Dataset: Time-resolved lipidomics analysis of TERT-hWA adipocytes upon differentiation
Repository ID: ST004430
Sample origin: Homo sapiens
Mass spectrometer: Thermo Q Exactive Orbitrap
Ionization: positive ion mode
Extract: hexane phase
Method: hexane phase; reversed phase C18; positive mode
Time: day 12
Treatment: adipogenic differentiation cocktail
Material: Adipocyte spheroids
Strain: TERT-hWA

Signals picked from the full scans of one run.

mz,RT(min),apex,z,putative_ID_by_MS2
485.303,7.33,3.8e6,1,
534.395,7.33,4.9e5,1,
447.347,7.37,2.5e7,1,
469.329,7.37,1.6e7,1,
915.669,7.37,2.0e6,1,
616.437,7.46,7.0e5,1,
548.468,7.64,6.3e5,1,
425.363,7.73,6.9e5,1,DINCH; C26H48O4 [M+H]+
461.363,7.77,2.9e6,1,C29H49O4+
506.421,7.77,2.8e6,1,C31H56NO4+
470.421,7.77,5.7e5,1,
483.345,7.82,2.4e6,1,
499.319,7.82,6.2e5,1,
324.217,7.86,7.3e5,-,C18H30NO4+
516.427,8.13,5.6e5,1,C29H54O6 [M+NH4]+
626.217,8.21,7.0e5,1,
553.391,8.39,1.0e6,1,
531.409,8.39,8.3e5,1,
576.467,8.39,4.8e5,1,
559.434,9.25,9.0e5,1,
554.479,9.25,5.8e5,1,DG 30:2; C33H60O5 [M+NH4]+
616.437,9.34,2.3e6,1,
571.379,9.34,2.2e6,1,
547.400,9.34,2.0e6,1,
569.382,9.34,1.5e6,1,
592.458,9.34,9.0e5,1,
588.406,9.34,6.0e5,1,
738.523,9.34,5.1e5,1,
536.167,9.52,2.5e6,1,
514.309,10.02,1.0e6,1,
301.141,10.16,6.1e5,-,
571.379,10.25,9.1e5,1,
509.505,10.25,4.8e5,1,C32H65N2O2+
616.437,10.25,4.5e5,1,
658.520,10.34,1.0e6,1,
531.442,10.34,5.2e5,1,
630.489,10.34,5.1e5,1,
513.371,10.43,7.2e5,1,
587.465,10.52,6.8e6,1,C35H64NaO5+
582.510,10.52,5.5e6,1,DG 32:2; C35H64O5 [M+NH4]+
